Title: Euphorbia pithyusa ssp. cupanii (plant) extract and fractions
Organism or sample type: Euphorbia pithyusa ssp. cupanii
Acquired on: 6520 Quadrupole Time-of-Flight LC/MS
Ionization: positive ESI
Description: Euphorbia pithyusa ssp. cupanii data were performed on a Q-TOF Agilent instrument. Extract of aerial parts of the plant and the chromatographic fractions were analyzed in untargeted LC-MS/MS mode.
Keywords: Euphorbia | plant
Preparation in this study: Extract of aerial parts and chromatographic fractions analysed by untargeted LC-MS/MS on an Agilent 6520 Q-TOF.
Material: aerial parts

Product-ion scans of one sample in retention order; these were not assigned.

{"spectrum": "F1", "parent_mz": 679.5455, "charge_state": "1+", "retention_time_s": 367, "m_z": [661.5236,661.5039,552.4541,435.3384,337.2223,336.2383,326.2920,228.1682,210.1890,210.1773,210.1580,209.1731,100.1273,100.1201], "ab": [21,39,25,35,19,16,32,19,16,25,57,100,20,66]}

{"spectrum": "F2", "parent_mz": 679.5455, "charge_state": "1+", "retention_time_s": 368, "m_z": [679.5389,661.5296,661.5054,580.4211,552.4507,336.2380,326.2932,226.2009,210.1694,210.1595,209.1771,182.1638,168.1514,100.1220], "ab": [22,11,33,11,12,14,15,21,24,100,32,25,19,24]}

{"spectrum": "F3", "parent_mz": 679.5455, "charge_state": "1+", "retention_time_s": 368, "m_z": [679.5450,661.5355,562.4228,452.3868,435.3576,355.2508,326.3031,210.1846,210.1684,210.1427,209.1970,209.1852,182.1725,110.0742], "ab": [100,11,11,17,23,12,18,9,61,10,21,57,25,10]}

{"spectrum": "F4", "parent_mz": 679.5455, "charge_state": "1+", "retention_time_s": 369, "m_z": [679.5471,661.5341,562.4294,561.4437,400.0820,343.3294,336.2489,245.2052,210.1692,209.1827,182.1741,140.0851,55.0712,55.0638], "ab": [100,37,29,14,36,16,22,13,52,49,26,14,13,30]}

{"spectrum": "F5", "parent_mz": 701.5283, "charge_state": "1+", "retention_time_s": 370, "m_z": [696.6271,696.6002,683.5175,629.2780,629.2461,623.4948,623.4719,474.7912,341.9905,341.9799,319.8718,319.8463,319.8246,319.7554], "ab": [8,15,40,11,30,7,16,10,8,12,12,15,18,100]}

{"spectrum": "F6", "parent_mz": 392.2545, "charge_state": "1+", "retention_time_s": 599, "m_z": [149.0320,97.0368,91.0635,81.0427,79.0628,77.0484,70.0514,69.0839,69.0783,67.0633,57.0563,57.0417,55.0699,55.0623], "ab": [62,18,38,76,25,24,25,21,36,80,16,91,24,100]}

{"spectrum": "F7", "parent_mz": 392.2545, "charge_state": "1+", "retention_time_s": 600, "m_z": [121.1108,93.0850,93.0785,91.0807,91.0717,91.0623,83.0579,81.0784,77.0478,73.0455,73.0373,57.0409,55.0350,55.0249], "ab": [26,32,46,21,20,100,15,60,13,23,51,51,11,39]}

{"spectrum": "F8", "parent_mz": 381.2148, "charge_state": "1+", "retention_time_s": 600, "m_z": [353.8246,353.8087,353.7916,241.0025,165.9967,148.8705,137.8789,133.1160,109.0747,79.0864,79.0801,79.0635,57.9111,57.9002], "ab": [5,18,38,10,17,13,8,42,50,9,16,100,6,19]}

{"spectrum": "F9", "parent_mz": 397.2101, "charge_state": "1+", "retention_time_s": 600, "m_z": [381.9386,381.8920,381.8700,381.8508,381.8374,381.8177,381.8018,381.7861,381.7409,261.9759,93.1058,93.0792,81.1020,81.0801], "ab": [3,3,6,16,16,20,19,30,100,3,3,43,4,44]}

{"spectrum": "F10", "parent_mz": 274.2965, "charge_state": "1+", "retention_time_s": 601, "m_z": [234.1324,186.0558,186.0425,92.9612,88.0847,70.0735,63.0445,57.0816,57.0771], "ab": [7,3,5,2,30,78,3,56,100]}

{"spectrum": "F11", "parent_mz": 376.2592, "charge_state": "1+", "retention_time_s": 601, "m_z": [174.0341,105.0880,105.0777,83.0562,81.0781,79.0636,71.0276,71.0205,67.0721,67.0633,57.0411,55.0759,55.0617,53.0462], "ab": [17,17,34,16,58,22,20,47,15,59,31,22,100,42]}

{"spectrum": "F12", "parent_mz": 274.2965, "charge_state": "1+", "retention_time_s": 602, "m_z": [250.7957,250.7850,88.1161,88.1021,88.0847,71.0928,70.0976,70.0826,70.0741,62.0769,62.0679,57.0779], "ab": [3,6,3,7,29,21,4,13,58,4,9,100]}

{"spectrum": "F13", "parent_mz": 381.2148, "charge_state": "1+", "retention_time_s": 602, "m_z": [367.4255,367.4117,272.2990,272.2809,270.0080,269.9893,268.2310,210.1483,210.1388,210.1288,210.1134,166.8846,150.0699,115.9131], "ab": [15,19,21,35,17,39,14,12,17,45,100,40,28,19]}

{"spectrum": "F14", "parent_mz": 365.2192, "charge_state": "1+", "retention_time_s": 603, "m_z": [325.1463,325.1348,252.0273,252.0110,67.0911,67.0840,67.0775,67.0620,55.9052,55.8991], "ab": [7,8,10,23,7,11,22,100,5,15]}

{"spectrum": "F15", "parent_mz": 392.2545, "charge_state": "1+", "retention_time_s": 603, "m_z": [121.0875,121.0746,117.0987,117.0795,105.0897,105.0798,95.0599,91.0637,81.0795,75.0533,69.0420,67.0631,57.0423,55.0622], "ab": [25,62,20,100,32,75,50,57,34,21,91,21,93,64]}

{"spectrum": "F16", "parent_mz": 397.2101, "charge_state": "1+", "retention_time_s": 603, "m_z": [384.0471,384.0277,384.0157,258.0412,227.7514,192.8723,59.0851,59.0728,59.0575], "ab": [7,20,24,16,24,8,7,20,100]}

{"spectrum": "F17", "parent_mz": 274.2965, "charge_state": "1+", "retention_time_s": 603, "m_z": [232.8886,226.8343,161.9627,145.0981,129.8849,106.0953,91.0717,91.0647,88.0845,79.9536,68.0577,60.9500,60.9429,57.0769], "ab": [18,7,15,6,7,91,9,17,42,7,57,8,10,100]}

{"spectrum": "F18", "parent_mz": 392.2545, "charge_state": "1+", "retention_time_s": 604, "m_z": [255.7340,185.0020,145.1060,119.0573,109.1204,109.1117,93.0774,83.0571,81.0422,67.0910,67.0785,67.0627,56.0702,55.0248], "ab": [12,8,9,19,10,20,9,32,13,6,18,100,17,13]}

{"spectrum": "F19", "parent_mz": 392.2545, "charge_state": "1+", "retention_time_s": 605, "m_z": [149.0342,107.0563,95.0932,93.0798,85.0915,85.0734,85.0373,84.0728,84.0631,81.0425,69.0792,69.0420,67.0623,57.0419], "ab": [28,64,79,23,22,100,35,28,54,40,21,73,65,99]}

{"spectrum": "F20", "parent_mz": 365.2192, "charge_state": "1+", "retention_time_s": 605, "m_z": [358.9861,334.2054,175.0724,175.0596,93.0860,93.0782,83.0967,83.0858,83.0752,83.0659,83.0570,82.0119,67.0706,67.0632], "ab": [40,6,14,25,14,32,7,7,19,46,100,46,23,45]}

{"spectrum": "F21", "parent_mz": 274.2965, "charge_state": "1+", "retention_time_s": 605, "m_z": [135.1444,135.1365,109.1092,106.1218,106.1131,106.1049,106.0963,70.1037,70.0818,70.0743,57.0783], "ab": [5,9,4,2,4,13,22,2,21,42,100]}

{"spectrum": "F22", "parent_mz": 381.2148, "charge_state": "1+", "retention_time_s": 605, "m_z": [235.9806,235.9691,207.8857,207.8772,207.8683,207.8557,173.1859,173.1676,173.1556,173.1424,55.0842,55.0626], "ab": [9,8,6,11,29,49,9,9,37,79,7,100]}

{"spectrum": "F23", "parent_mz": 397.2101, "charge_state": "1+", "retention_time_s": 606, "m_z": [333.8051,267.1191,251.2327,251.2146,251.2042,251.1669,251.1360,195.0632,195.0322,151.0821,70.0601,70.0512,55.0701,55.0615], "ab": [14,20,11,20,38,14,84,13,94,10,14,30,33,100]}

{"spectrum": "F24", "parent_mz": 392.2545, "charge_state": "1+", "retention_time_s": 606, "m_z": [133.1087,115.0640,109.1098,97.0395,95.0586,85.0936,85.0751,81.0798,67.0629,58.0575,58.0507,57.0423,55.0705,55.0625], "ab": [17,14,27,31,57,15,58,41,27,17,40,15,22,100]}

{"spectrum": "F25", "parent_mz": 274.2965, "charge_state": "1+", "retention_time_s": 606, "m_z": [256.2729,206.0123,206.0029,184.9510,184.9353,74.0999,74.0928,74.0865,74.0691,70.1023,70.0958,70.0835,70.0733,68.9075], "ab": [4,6,12,4,10,6,9,13,96,5,8,37,100,7]}

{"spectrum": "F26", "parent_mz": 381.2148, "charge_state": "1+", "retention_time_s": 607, "m_z": [370.1425,370.1302,298.2792,298.2673,203.0604,187.8210,187.7990,96.1327,96.1179,96.1102,96.0906], "ab": [4,5,4,7,15,5,15,7,9,21,100]}

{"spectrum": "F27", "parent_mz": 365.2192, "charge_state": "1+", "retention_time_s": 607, "m_z": [265.7908,265.7761,205.0816,168.9450,158.1870,158.1746,96.0473,96.0345,96.0256,62.8897,55.0781,55.0685,55.0635], "ab": [5,15,3,5,12,17,4,21,40,5,21,62,100]}

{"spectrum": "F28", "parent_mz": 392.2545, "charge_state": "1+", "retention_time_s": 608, "m_z": [328.1714,229.1309,108.0662,97.0391,83.0941,83.0595,71.0294,71.0228,69.0779,67.0621,55.0766,55.0688,55.0625,53.0463], "ab": [28,24,19,16,22,31,24,47,48,24,16,22,100,23]}

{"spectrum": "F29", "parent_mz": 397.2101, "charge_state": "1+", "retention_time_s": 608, "m_z": [335.2495,325.1225,325.1105,325.0970,316.3288,316.3166,207.1355,207.1173,207.1061,81.0621,81.0422,69.9186], "ab": [10,12,28,42,11,27,17,60,95,22,100,19]}

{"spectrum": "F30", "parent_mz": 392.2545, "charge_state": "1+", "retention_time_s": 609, "m_z": [150.0361,147.1278,109.0747,97.1106,95.0581,91.0641,83.0937,81.0439,79.0728,79.0646,77.0484,69.0777,57.0424,55.0277], "ab": [53,96,66,75,48,74,69,40,49,98,56,100,66,84]}

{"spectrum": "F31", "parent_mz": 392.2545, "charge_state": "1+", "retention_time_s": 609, "m_z": [200.1506,157.1131,91.0617,81.0799,79.0625,69.0424,67.0634,65.0456,59.0575,57.0463,57.0408,55.0628,55.0347,55.0272], "ab": [20,13,42,35,100,16,46,18,26,26,52,79,14,30]}

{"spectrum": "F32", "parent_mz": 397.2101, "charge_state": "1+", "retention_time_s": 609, "m_z": [381.1152,355.8369,355.8181,207.1878,207.1713,207.1531,207.1349,207.1104,111.1084,111.1012,107.0419,107.0309,107.0232,95.0190], "ab": [5,12,25,6,5,7,23,100,5,10,11,29,52,4]}

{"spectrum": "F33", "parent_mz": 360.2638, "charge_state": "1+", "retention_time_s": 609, "m_z": [137.1049,121.1121,119.0959,109.0730,108.9018,93.0816,82.0497,79.0640,71.0574,69.0776,67.0623,65.0475,55.0614,53.0464], "ab": [14,12,16,12,11,21,16,100,9,45,18,33,22,51]}

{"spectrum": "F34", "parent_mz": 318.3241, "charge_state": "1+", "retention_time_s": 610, "m_z": [162.2099,146.1480,146.1254,110.1517,110.1436,102.1195,102.1075,102.1005,88.0843,70.0930,70.0750,58.0724,57.0842,57.0787], "ab": [8,8,36,7,11,10,23,36,100,11,84,34,13,76]}

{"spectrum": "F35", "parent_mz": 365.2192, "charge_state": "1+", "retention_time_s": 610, "m_z": [305.2426,160.1597,95.0951,95.0876,62.9701,55.0749,55.0623], "ab": [5,9,5,9,9,24,100]}

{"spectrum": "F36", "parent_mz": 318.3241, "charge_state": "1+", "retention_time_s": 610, "m_z": [256.2834,256.2697,102.1409,102.1275,102.1083,102.0985,88.1031,88.0920,88.0850,74.0732,74.0678,70.0818,70.0742,57.0776], "ab": [9,15,4,7,22,100,7,8,43,4,7,11,51,85]}

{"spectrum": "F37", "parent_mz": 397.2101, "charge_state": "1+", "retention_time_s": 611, "m_z": [394.1360,394.1152,336.6732,336.6596,253.9790,241.7853,122.0140,122.0045,121.9915,106.0285,81.0441], "ab": [6,13,13,21,22,9,12,21,70,15,100]}

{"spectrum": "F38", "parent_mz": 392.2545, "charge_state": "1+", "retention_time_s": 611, "m_z": [97.0743,84.0286,83.0943,81.0413,79.0697,79.0632,75.0528,69.0803,67.0688,67.0637,59.0576,57.0406,55.0622,55.0258], "ab": [100,21,65,29,43,88,45,31,29,44,68,23,99,70]}

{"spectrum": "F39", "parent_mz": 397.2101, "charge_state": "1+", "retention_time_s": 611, "m_z": [375.2774,375.2585,360.4064,360.3944,283.3272,274.1229,169.0768,165.0693,164.0125,164.0015,105.0538,105.0432,67.0837,67.0633], "ab": [25,47,14,12,12,15,96,16,44,81,17,47,10,100]}

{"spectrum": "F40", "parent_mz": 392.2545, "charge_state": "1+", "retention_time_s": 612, "m_z": [110.0439,107.0971,93.0769,83.0946,81.0782,79.0623,77.0455,70.0501,67.0717,67.0630,67.0578,57.0566,57.0500,57.0417], "ab": [25,51,17,41,23,91,25,16,20,71,29,18,20,100]}

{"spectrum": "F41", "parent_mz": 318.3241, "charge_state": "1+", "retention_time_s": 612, "m_z": [212.2505,102.0991,88.1208,88.1113,88.0908,88.0849,70.1010,70.0915,70.0832,70.0748,69.0872,69.0779,60.0526,57.0776], "ab": [10,58,4,12,22,100,6,12,30,68,13,37,23,65]}

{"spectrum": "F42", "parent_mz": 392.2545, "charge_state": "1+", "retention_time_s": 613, "m_z": [121.0847,121.0730,117.0780,93.0804,91.0624,85.0362,83.0946,81.0423,75.0517,71.0587,69.0775,67.0629,57.0422,56.0339], "ab": [39,82,68,78,77,62,53,68,42,92,69,42,100,38]}

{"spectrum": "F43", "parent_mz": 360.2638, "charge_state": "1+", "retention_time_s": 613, "m_z": [159.1250,136.1341,129.0570,93.0784,91.0806,91.0620,79.0630,77.0450,71.0576,69.0427,67.0626,58.0496,55.0685,55.0615], "ab": [31,12,12,22,11,49,34,13,29,33,28,20,14,100]}

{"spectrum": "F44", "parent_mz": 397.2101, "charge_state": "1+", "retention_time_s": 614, "m_z": [394.8912,329.0896,267.9120,137.0841,137.0641,93.0583,93.0477,93.0397,82.0104,81.0658,81.0544,81.0412], "ab": [14,12,36,7,48,8,12,35,36,14,38,100]}

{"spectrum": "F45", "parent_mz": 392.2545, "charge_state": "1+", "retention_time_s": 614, "m_z": [91.0623,83.0584,81.0774,79.0633,77.0462,71.0643,71.0575,69.0796,67.0633,58.0481,57.0459,57.0412,55.0625,55.0264], "ab": [26,56,27,46,16,26,45,52,26,30,28,100,63,28]}

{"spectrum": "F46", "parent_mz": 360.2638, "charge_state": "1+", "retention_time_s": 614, "m_z": [353.0854,123.0543,119.0940,118.0748,107.0603,104.0708,91.0627,85.0750,79.0626,77.0470,69.0778,69.0422,57.0413,55.0629], "ab": [20,32,30,65,33,54,30,28,29,26,49,76,76,100]}

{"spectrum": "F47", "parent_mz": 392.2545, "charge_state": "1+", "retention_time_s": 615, "m_z": [226.1299,149.0686,135.0901,115.0627,109.1092,95.0940,93.0783,81.0781,67.0615,58.0491,57.0415,55.0686,55.0623,55.0263], "ab": [20,18,27,21,18,37,24,35,67,18,100,18,42,41]}

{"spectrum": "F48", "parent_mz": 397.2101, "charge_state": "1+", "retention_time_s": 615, "m_z": [372.3149,248.0123,225.0506,159.1079,159.0996,159.0907,153.1849,95.1224,95.1149,95.1055,95.0973,91.0834,91.0652,74.0103], "ab": [36,7,17,8,22,38,74,7,23,44,100,18,95,18]}

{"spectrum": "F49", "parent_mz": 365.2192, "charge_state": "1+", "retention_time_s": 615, "m_z": [301.8917,301.8773,225.0158,200.1339,67.0974,67.0918,67.0863,67.0787,67.0706,67.0621,66.0118], "ab": [12,22,10,10,5,3,9,19,47,100,5]}

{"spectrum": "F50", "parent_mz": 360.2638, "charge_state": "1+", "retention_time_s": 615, "m_z": [169.1111,145.1044,103.0630,98.0830,93.0788,83.0940,83.0571,81.0789,81.0440,79.0630,77.0478,67.0621,55.0682,55.0620], "ab": [25,20,33,56,16,66,20,36,37,47,16,81,27,100]}

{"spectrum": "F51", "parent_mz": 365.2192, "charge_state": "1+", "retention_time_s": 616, "m_z": [239.1051,239.0919,201.1190,93.0267,93.0051,55.0847,55.0625], "ab": [10,14,17,9,95,6,100]}

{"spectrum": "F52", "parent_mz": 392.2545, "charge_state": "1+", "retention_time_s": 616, "m_z": [133.1121,107.0945,95.0936,91.0642,85.0442,85.0380,83.0579,81.0420,79.0696,79.0625,67.0627,55.0688,55.0628,55.0263], "ab": [10,16,16,24,11,19,11,15,13,100,10,18,45,14]}

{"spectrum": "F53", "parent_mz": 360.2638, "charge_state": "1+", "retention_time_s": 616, "m_z": [135.0943,119.0956,103.0643,95.0942,81.0866,81.0788,79.0623,71.0665,71.0578,69.0797,67.0623,66.0542,57.0409,55.0637], "ab": [49,34,40,79,56,100,44,43,88,40,64,44,38,67]}

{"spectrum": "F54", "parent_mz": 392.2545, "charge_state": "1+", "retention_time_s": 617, "m_z": [107.0668,107.0594,98.0802,83.0571,79.0635,72.0664,67.0691,67.0624,58.0487,57.0769,57.0400,55.0624,55.0299,55.0247], "ab": [16,30,24,15,53,21,13,19,14,20,14,100,17,33]}

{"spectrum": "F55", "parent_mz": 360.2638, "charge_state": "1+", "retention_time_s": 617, "m_z": [131.0961,98.0829,93.0787,81.0804,81.0422,79.0712,79.0626,77.0484,71.0585,71.0205,67.0610,59.0560,55.0699,55.0612], "ab": [71,42,93,44,37,23,87,47,77,49,42,47,42,100]}

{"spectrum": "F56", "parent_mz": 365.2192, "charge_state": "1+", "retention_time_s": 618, "m_z": [319.0760,319.0601,297.1712,241.0655,241.0361,207.1086,195.8218,195.8081,95.8811,95.8727,92.8938,92.8866,57.0777], "ab": [2,5,8,3,30,9,3,14,8,17,3,8,100]}

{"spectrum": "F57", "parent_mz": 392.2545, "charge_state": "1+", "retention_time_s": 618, "m_z": [116.0692,91.0635,81.0841,81.0782,80.0713,67.0622,58.0541,58.0494,57.0780,57.0558,57.0473,57.0412,55.0618,55.0261], "ab": [19,24,13,25,36,47,21,29,37,13,25,85,100,32]}

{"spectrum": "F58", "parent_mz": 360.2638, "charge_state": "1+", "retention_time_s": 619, "m_z": [147.0981,95.0648,95.0569,93.0784,91.0827,91.0642,81.0412,79.0681,79.0620,77.0526,77.0466,69.0776,55.0710,55.0621], "ab": [14,14,35,100,18,83,17,21,36,13,58,20,18,49]}

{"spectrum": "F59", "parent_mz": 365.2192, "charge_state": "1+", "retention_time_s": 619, "m_z": [308.8836,185.8844,168.0293,142.9084,91.1037,91.0923,91.0812,91.0722,91.0620,77.0547,77.0491,55.0772,55.0626], "ab": [7,10,19,3,5,6,17,45,100,41,84,25,98]}

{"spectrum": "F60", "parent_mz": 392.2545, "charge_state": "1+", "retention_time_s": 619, "m_z": [361.9818,123.0900,104.0801,91.0747,91.0631,85.0640,85.0571,85.0377,71.0304,71.0255,67.0726,67.0638,55.0620,54.0553], "ab": [23,87,22,35,84,14,15,100,17,24,43,82,25,51]}
